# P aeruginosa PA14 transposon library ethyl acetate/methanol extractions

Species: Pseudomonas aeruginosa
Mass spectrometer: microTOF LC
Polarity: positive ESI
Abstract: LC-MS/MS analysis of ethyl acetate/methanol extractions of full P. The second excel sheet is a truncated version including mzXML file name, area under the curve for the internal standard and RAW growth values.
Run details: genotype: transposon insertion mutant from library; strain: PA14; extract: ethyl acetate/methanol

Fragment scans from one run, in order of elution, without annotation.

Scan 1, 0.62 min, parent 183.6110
83.053 10
86.095 9
91.051 18
95.049 5
97.969 6
103.056 10
105.045 5
108.052 6
110.069 100
111.074 9
116.066 8
122.075 5
147.039 9

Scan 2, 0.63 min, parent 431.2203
70.059 13
155.124 14
157.091 21
169.132 26
171.074 15
185.094 31
203.115 20
217.118 31
235.094 68
236.094 23
241.072 14
269.073 16
332.147 100
333.154 25

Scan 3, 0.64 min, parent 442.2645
86.089 9
116.066 7
147.077 29
169.130 16
172.076 8
183.151 10
184.154 9
185.165 16
211.143 16
212.104 7
227.107 11
230.115 86
244.129 100
245.137 20

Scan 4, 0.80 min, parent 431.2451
86.100 11
116.073 11
120.067 11
146.067 15
148.053 9
185.089 13
187.141 16
200.128 13
217.120 100
245.124 14
246.126 9
311.107 10
359.187 15
419.172 10

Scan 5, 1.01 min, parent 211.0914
56.075 22
72.085 19
96.042 17
102.972 27
156.070 19
168.070 96
169.068 27
181.070 19
183.090 100
184.093 22
184.154 21
196.062 93
197.067 50
198.069 20

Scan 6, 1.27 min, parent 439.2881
70.060 10
72.079 9
146.059 16
171.074 10
183.150 22
185.163 11
198.110 10
211.147 17
213.089 65
229.153 26
230.115 100
268.106 10
312.097 10
391.660 10

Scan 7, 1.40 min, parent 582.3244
129.101 37
169.128 9
213.105 8
215.139 100
216.140 8
223.096 8
244.160 9
249.054 10
343.234 11
351.173 9
368.196 20
373.237 9
436.135 9
466.214 10

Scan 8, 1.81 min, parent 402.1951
72.079 19
102.051 17
116.072 32
148.065 21
159.077 100
173.089 18
174.046 11
187.071 31
188.086 14
217.081 17
235.098 15
258.146 17
347.042 12
373.177 15

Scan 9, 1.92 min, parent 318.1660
70.066 16
84.078 10
103.049 12
125.066 14
129.098 11
160.077 13
173.124 28
181.100 14
217.135 20
226.150 11
227.118 54
244.164 18
255.123 10
300.172 100

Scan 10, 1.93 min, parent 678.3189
147.070 22
203.102 17
217.144 22
235.084 45
244.126 100
304.095 26
319.163 16
322.111 68
380.141 17
407.202 19
408.208 29
417.181 18
433.232 16
435.203 30

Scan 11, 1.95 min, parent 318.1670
70.063 19
84.079 26
120.080 17
125.074 17
135.092 11
147.115 13
153.097 21
181.098 18
203.114 13
227.118 60
244.166 36
255.114 33
300.172 100
301.174 25

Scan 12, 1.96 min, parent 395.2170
70.061 15
84.043 12
110.071 42
122.104 11
155.090 64
217.114 38
221.104 13
235.123 12
248.112 13
249.102 22
266.126 100
267.126 24
328.149 15
363.180 10

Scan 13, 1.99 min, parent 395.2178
70.061 14
110.070 89
155.091 53
156.094 10
168.094 9
181.097 13
199.106 12
207.117 12
217.120 35
221.107 13
249.101 35
266.125 100
267.126 15
345.171 11

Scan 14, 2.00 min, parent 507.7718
110.069 27
213.122 24
217.116 100
233.129 20
237.115 20
246.123 33
266.129 55
273.160 17
300.140 25
314.174 39
345.161 17
346.147 29
363.178 33
474.206 26

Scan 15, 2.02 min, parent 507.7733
110.071 16
155.093 14
191.081 16
208.106 12
217.117 100
237.117 22
266.123 21
300.143 17
314.173 40
345.168 23
363.178 25
473.225 12
474.211 18
491.237 13

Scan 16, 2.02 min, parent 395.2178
70.063 27
84.043 22
86.092 12
110.071 77
111.074 14
120.080 16
155.096 59
217.116 45
243.951 11
245.111 35
249.105 36
266.126 100
314.168 18
345.166 26

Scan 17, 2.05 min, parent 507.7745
110.071 32
155.094 22
191.082 19
208.108 22
217.118 100
235.119 19
237.119 22
266.123 39
314.172 53
345.167 18
346.151 25
363.177 24
473.222 19
474.207 43

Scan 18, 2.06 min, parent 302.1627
70.063 49
72.080 59
84.041 16
98.060 13
130.048 44
136.077 77
147.074 40
169.132 100
197.129 49
227.111 33
233.128 65
234.132 13
244.127 28
261.120 16

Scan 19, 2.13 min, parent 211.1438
70.066 18
98.058 39
114.087 14
120.042 12
138.130 22
154.072 20
168.068 61
179.063 21
183.090 50
183.149 24
184.096 23
196.065 28
197.070 100
198.073 29

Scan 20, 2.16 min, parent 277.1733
70.065 60
84.044 36
86.096 56
130.052 26
147.077 38
169.134 67
170.134 22
183.149 100
184.153 28
197.127 22
211.143 84
227.104 38
244.136 21
264.208 25

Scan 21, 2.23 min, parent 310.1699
70.064 27
84.080 21
104.052 6
120.082 23
130.085 8
147.111 48
152.075 9
183.100 6
217.135 57
226.159 17
227.149 10
244.167 100
246.166 7
300.168 25

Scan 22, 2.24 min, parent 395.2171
70.065 29
84.043 14
86.095 22
110.071 36
141.065 17
155.093 62
168.094 15
183.147 29
217.119 62
226.124 20
229.151 52
249.100 38
266.125 100
267.124 23

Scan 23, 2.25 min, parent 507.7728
110.073 29
217.120 84
229.154 29
237.118 31
244.164 22
246.128 38
266.128 41
314.170 100
315.178 25
345.165 19
346.153 24
363.176 41
473.227 29
474.206 20

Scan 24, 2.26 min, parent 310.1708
70.062 20
84.080 22
104.052 20
120.081 21
129.104 12
130.085 21
147.112 51
148.112 7
181.096 6
217.134 70
226.158 14
244.167 100
245.160 12
300.169 23

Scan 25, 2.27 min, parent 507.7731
70.065 35
191.078 67
208.107 30
213.119 28
217.119 100
218.120 32
245.095 33
266.128 63
314.172 55
315.169 39
345.163 54
346.153 38
363.175 60
473.221 59

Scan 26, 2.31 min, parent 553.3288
183.148 15
199.180 13
211.145 19
212.100 27
213.093 16
226.123 16
227.177 15
229.155 68
230.116 100
231.121 15
244.127 38
245.118 11
325.188 13
440.250 21

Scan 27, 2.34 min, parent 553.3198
183.151 27
184.111 15
195.076 12
211.141 32
212.102 50
213.106 13
229.155 100
230.117 55
231.114 22
244.128 57
267.135 13
309.146 17
325.187 28
440.250 22

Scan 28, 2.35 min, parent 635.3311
196.059 13
213.120 5
215.139 7
217.120 23
229.152 8
244.134 7
245.126 9
277.094 6
296.166 9
314.170 100
315.167 17
322.169 6
341.179 6
360.191 12

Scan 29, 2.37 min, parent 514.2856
110.069 9
159.078 17
187.076 21
229.155 100
230.153 20
243.136 9
244.165 13
256.136 10
263.113 9
269.154 14
366.155 15
384.176 9
415.221 14
512.191 10

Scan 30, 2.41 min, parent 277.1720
70.062 62
86.094 100
125.071 59
167.083 83
183.148 53
184.111 54
195.078 34
196.068 20
211.143 43
212.104 88
213.109 19
229.156 25
239.143 30
264.133 39

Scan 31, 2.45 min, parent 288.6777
70.064 37
86.097 18
110.070 73
111.065 9
116.072 19
146.090 10
178.133 100
181.079 9
193.136 8
206.135 12
214.075 16
223.156 79
224.160 8
251.148 12

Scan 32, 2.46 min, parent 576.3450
110.073 15
138.068 7
178.133 20
183.147 36
184.154 19
211.145 68
212.142 21
214.121 8
223.156 100
224.165 13
251.149 32
326.210 34
327.209 7
461.308 7

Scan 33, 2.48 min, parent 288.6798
70.064 30
83.059 16
95.058 17
110.071 99
111.074 12
116.074 24
120.084 15
138.068 15
178.134 65
206.120 20
223.155 100
224.160 37
245.123 14
251.153 47

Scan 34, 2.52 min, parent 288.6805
86.091 5
95.056 10
110.070 100
116.070 12
136.088 5
138.068 8
178.134 61
179.136 9
181.104 7
206.129 9
222.160 6
223.156 63
224.159 9
251.150 18

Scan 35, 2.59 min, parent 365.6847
70.061 19
84.077 20
122.061 17
130.088 12
147.110 24
167.081 100
195.073 13
217.136 37
226.157 28
227.141 11
233.133 11
244.165 80
245.135 11
316.187 12

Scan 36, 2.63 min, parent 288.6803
70.064 20
86.095 10
110.070 100
116.071 22
126.080 12
171.041 13
178.134 38
179.137 17
193.135 10
223.157 76
224.161 32
234.136 10
239.088 9
263.078 11

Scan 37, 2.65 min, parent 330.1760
70.063 36
72.080 35
84.044 27
120.080 33
141.104 85
152.091 17
169.095 62
199.114 18
217.135 100
227.100 41
245.127 30
270.158 48
298.151 65
299.162 17

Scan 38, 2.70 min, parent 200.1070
107.047 5
128.048 4
145.052 4
154.054 4
159.068 20
160.071 8
167.071 5
168.080 19
172.073 9
173.076 7
184.076 65
185.082 40
186.091 14
200.107 100

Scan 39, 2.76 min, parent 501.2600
127.086 15
136.077 34
155.081 39
183.151 46
213.085 31
217.132 47
230.114 100
231.115 19
233.135 30
240.172 33
245.131 17
257.138 17
261.123 43
337.224 28

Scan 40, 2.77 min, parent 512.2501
119.052 20
136.074 67
155.079 23
206.097 18
217.133 100
230.121 38
233.134 20
252.100 22
261.123 18
262.128 22
265.243 22
301.187 26
359.210 79
506.264 24

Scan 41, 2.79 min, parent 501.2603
70.064 17
155.081 25
183.148 26
184.080 20
213.087 23
217.134 31
229.096 45
230.113 100
233.129 23
240.166 18
245.126 24
252.130 20
301.194 19
337.228 27

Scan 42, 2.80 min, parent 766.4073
127.087 7
155.082 19
183.150 10
217.135 7
229.154 100
230.150 13
284.140 11
302.150 16
337.218 10
365.216 12
376.224 9
399.200 8
530.300 17
594.326 13

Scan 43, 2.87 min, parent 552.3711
70.063 21
125.073 11
173.123 10
183.150 39
207.094 10
211.147 38
212.151 16
229.154 100
230.158 21
244.130 13
324.222 19
334.651 12
421.276 17
433.929 10

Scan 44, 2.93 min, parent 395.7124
70.063 47
120.082 34
136.076 85
155.079 36
201.136 16
217.136 100
218.135 15
229.150 44
233.127 62
245.133 50
252.129 20
261.122 43
268.122 14
371.203 14

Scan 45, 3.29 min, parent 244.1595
93.067 24
132.075 24
156.086 24
158.063 61
159.065 100
172.067 54
175.069 31
177.044 27
184.069 42
185.080 78
186.059 34
196.069 30
212.111 32
215.073 32

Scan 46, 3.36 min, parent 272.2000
146.059 12
159.069 65
160.069 13
168.078 11
172.074 40
175.065 12
177.095 11
179.060 17
184.077 53
185.079 25
204.084 13
238.034 12
270.187 79
272.201 100

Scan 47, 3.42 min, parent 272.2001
159.071 49
160.073 7
168.078 12
172.077 27
174.055 6
175.063 9
178.047 5
184.076 28
185.080 27
188.067 12
198.091 9
200.106 5
270.183 57
272.203 100

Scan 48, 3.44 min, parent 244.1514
146.059 17
158.049 24
159.072 64
162.056 23
172.077 72
177.129 18
183.071 20
184.076 100
185.078 80
196.078 23
198.089 23
212.104 25
226.130 23
227.121 36

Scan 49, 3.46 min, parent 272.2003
158.056 6
159.067 26
165.977 4
168.082 5
172.075 31
173.084 9
175.062 13
184.075 30
185.081 12
186.088 12
187.092 6
256.168 8
270.183 40
272.200 100

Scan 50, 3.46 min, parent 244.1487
145.044 14
146.059 34
147.062 26
158.059 15
159.064 45
160.093 12
172.075 100
174.055 17
184.079 38
185.083 28
186.067 21
198.102 16
202.085 16
242.153 26

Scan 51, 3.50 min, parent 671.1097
150.030 6
168.020 5
183.143 5
217.238 6
235.093 4
245.998 27
247.097 5
269.075 8
296.136 6
303.065 5
315.111 4
347.049 100
348.054 11
349.045 10

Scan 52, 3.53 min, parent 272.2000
118.864 4
158.059 5
159.068 26
160.075 5
162.059 5
168.078 5
172.078 18
175.060 5
184.076 24
185.085 15
186.086 7
199.098 5
270.186 43
272.201 100

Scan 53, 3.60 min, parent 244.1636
92.062 9
104.048 15
130.068 20
146.061 56
159.067 100
160.072 27
172.077 40
173.079 15
174.051 13
175.060 28
184.075 54
185.082 26
186.093 20
242.153 27

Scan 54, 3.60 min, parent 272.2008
159.067 40
160.075 6
168.080 4
172.075 7
173.075 4
175.060 5
179.052 3
184.076 35
185.083 8
186.090 8
206.047 6
207.051 4
270.187 52
272.201 100

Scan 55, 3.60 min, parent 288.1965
146.059 11
159.067 54
162.054 16
172.074 33
175.061 18
184.074 17
185.083 10
186.084 17
188.072 9
198.090 24
270.186 41
271.198 12
286.176 38
288.199 100

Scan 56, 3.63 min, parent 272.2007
159.068 43
160.076 11
161.074 3
168.078 4
172.075 37
173.080 4
175.064 8
184.076 25
185.081 16
186.094 4
198.101 4
246.947 3
270.190 32
272.199 100

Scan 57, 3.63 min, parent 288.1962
158.059 19
159.068 62
162.051 27
172.075 11
175.063 28
184.077 22
185.080 10
186.059 25
188.069 11
198.092 45
202.086 8
270.188 35
286.181 33
288.196 100

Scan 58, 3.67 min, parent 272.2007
145.055 2
159.069 40
160.069 4
168.081 5
172.075 29
173.086 6
175.063 9
184.074 28
185.081 16
186.093 5
198.098 5
199.095 5
270.186 48
272.201 100

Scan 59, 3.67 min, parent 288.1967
159.067 39
160.077 37
162.054 15
172.078 15
175.063 28
176.077 16
183.071 14
184.076 45
198.089 28
240.146 16
270.185 67
271.183 15
286.180 61
288.196 100

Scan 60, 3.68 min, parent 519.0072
159.067 6
245.157 4
258.143 16
260.164 100
261.181 15
262.169 4
267.157 4
276.891 4
277.125 5
307.017 4
322.852 6
330.211 4
398.196 5
424.159 4

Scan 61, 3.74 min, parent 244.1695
92.056 3
130.083 3
156.046 3
159.068 25
160.067 5
168.086 3
172.075 25
173.082 13
175.063 11
184.077 11
185.082 3
198.083 3
242.155 11
244.169 100

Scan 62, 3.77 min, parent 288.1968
145.052 5
159.068 26
162.051 10
172.074 7
175.061 10
183.077 9
184.073 24
185.078 5
186.089 12
198.090 19
270.185 12
271.189 6
286.182 26
288.195 100

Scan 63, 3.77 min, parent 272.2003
145.052 3
158.067 2
159.066 27
160.069 8
168.079 6
172.075 22
173.081 5
183.074 2
184.076 36
185.082 16
186.089 5
198.092 7
270.185 61
272.201 100

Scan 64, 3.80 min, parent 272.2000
158.058 3
159.068 24
160.072 5
168.082 2
172.074 20
173.083 5
175.065 7
183.067 2
184.074 27
185.082 22
186.089 9
187.089 2
270.186 40
272.201 100

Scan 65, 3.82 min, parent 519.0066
159.070 4
172.076 3
175.065 3
220.861 3
251.162 3
258.155 10
260.166 100
261.165 18
262.185 3
272.202 4
274.183 3
340.048 4
362.116 4
398.807 3

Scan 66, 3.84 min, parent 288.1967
159.067 42
162.056 13
172.072 13
173.081 10
174.057 10
175.062 13
183.069 12
184.076 22
185.081 6
188.071 8
198.092 16
270.182 14
286.179 29
288.197 100

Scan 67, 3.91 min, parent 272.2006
158.061 4
159.068 46
160.071 6
168.077 6
172.075 25
173.079 6
175.062 6
184.077 32
185.082 20
186.087 11
198.096 3
212.098 3
270.185 48
272.201 100

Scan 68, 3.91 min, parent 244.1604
120.028 16
130.068 13
146.057 16
154.070 25
159.066 100
172.073 34
175.060 21
184.076 34
186.054 95
187.059 18
197.061 15
201.083 13
202.082 17
242.142 14

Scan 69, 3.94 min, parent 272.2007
158.058 3
159.068 27
160.071 3
168.079 6
172.075 23
173.080 5
175.064 5
184.073 26
185.081 28
186.089 10
188.074 4
200.106 4
270.186 48
272.200 100

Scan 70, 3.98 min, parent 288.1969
158.058 11
159.067 24
162.053 6
172.073 9
173.079 6
175.063 16
184.074 16
186.087 8
188.073 6
198.093 15
199.091 5
270.187 6
286.180 35
288.196 100

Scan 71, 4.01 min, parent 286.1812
147.068 10
158.058 15
159.067 33
162.053 13
172.077 27
175.063 20
176.068 9
183.070 9
184.076 27
186.079 11
198.091 52
200.100 10
226.123 10
286.182 100

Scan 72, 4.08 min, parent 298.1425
146.059 21
159.064 98
162.099 19
172.078 100
173.083 22
177.045 15
178.030 16
183.074 20
184.070 37
191.033 15
216.103 18
243.090 15
295.106 21
296.203 19

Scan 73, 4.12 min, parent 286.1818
146.059 13
158.059 14
159.067 42
162.055 24
172.075 25
175.061 14
183.068 17
184.075 42
186.082 12
188.070 10
198.090 51
199.094 11
240.138 11
286.181 100

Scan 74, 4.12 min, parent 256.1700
146.059 28
147.068 27
154.062 10
159.064 41
172.079 18
174.054 22
175.063 100
176.068 16
184.077 31
185.079 23
186.053 70
188.070 19
202.088 9
256.171 76

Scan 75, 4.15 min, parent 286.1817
158.059 18
159.067 43
160.076 12
162.055 15
172.077 15
175.063 24
183.069 14
184.076 41
185.083 16
186.080 11
198.091 44
199.094 9
284.203 9
286.182 100

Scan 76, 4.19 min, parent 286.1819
158.059 20
159.068 79
162.053 26
172.077 36
175.063 25
183.067 17
184.075 64
185.081 15
186.080 21
188.069 12
198.091 57
199.096 15
212.105 12
286.182 100

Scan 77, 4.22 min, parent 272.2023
158.059 2
159.068 32
160.071 4
168.081 4
172.075 15
173.080 3
175.065 2
184.075 30
185.082 15
186.089 6
198.091 3
199.096 1
270.186 36
272.203 100

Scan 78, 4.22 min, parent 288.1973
158.058 5
159.068 34
162.056 8
172.074 8
173.083 3
175.061 10
176.070 3
184.075 10
185.081 3
186.085 8
188.070 5
198.091 14
286.182 24
288.197 100

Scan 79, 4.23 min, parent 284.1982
146.057 40
158.060 33
159.068 70
162.053 26
172.078 52
175.062 24
183.069 36
184.074 98
185.082 18
186.057 43
198.092 100
199.099 18
240.141 35
284.200 48

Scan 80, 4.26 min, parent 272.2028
158.059 1
159.068 32
160.072 4
168.081 3
172.076 19
173.081 4
175.063 1
184.076 31
185.082 14
186.088 5
198.091 2
199.097 1
270.187 36
272.203 100

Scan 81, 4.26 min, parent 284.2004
158.061 29
159.067 48
162.054 29
172.077 40
175.063 31
183.068 21
184.076 87
185.084 16
186.059 45
198.091 100
199.094 17
202.092 15
212.109 24
284.200 51

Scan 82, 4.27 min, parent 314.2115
158.063 20
159.061 25
162.058 12
172.077 41
175.063 14
176.058 12
183.066 19
184.072 31
186.056 19
212.102 16
245.110 30
296.199 13
312.214 13
314.207 100

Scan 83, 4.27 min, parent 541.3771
159.077 4
270.186 100
271.189 17
272.200 72
273.202 10
274.204 2
475.288 2
490.512 2

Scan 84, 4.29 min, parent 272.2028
146.059 1
158.058 2
159.069 30
160.072 4
168.080 2
172.077 18
173.082 5
175.063 1
184.076 25
185.083 12
186.089 4
198.093 2
270.188 31
272.203 100

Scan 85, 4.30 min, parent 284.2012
146.060 18
158.059 21
159.067 75
162.055 27
172.076 42
175.061 26
183.069 28
184.074 100
185.081 28
186.062 21
198.091 94
212.109 28
240.138 17
284.202 41

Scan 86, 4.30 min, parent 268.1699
159.067 22
160.072 2
168.080 12
172.074 13
173.085 2
184.076 100
185.083 37
186.091 12
198.092 8
199.098 3
210.090 2

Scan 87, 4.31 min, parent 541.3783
185.082 4
263.089 2
270.185 85
271.189 15
272.201 100
273.200 13
286.174 6
287.189 2
424.475 2
511.296 2

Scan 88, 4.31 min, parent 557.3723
159.066 4
184.083 5
224.093 5
270.184 100
271.189 24
272.199 78
273.206 7
284.208 5
285.208 5
286.179 46
287.183 10
288.193 51
289.208 10
299.221 4

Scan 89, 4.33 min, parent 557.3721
172.076 4
184.072 4
198.092 6
268.172 4
270.186 93
271.190 24
272.200 53
273.202 16
284.201 3
286.180 100
287.184 19
288.194 32
289.193 5
449.265 4

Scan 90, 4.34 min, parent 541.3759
118.067 3
128.980 3
185.082 7
211.091 4
234.078 4
258.149 3
261.056 3
270.184 100
271.188 28
272.201 72
273.208 18
286.177 10
315.099 3
442.495 3

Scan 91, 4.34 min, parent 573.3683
162.051 2
184.072 3
198.087 4
286.181 100
287.184 19
288.198 24
289.195 4
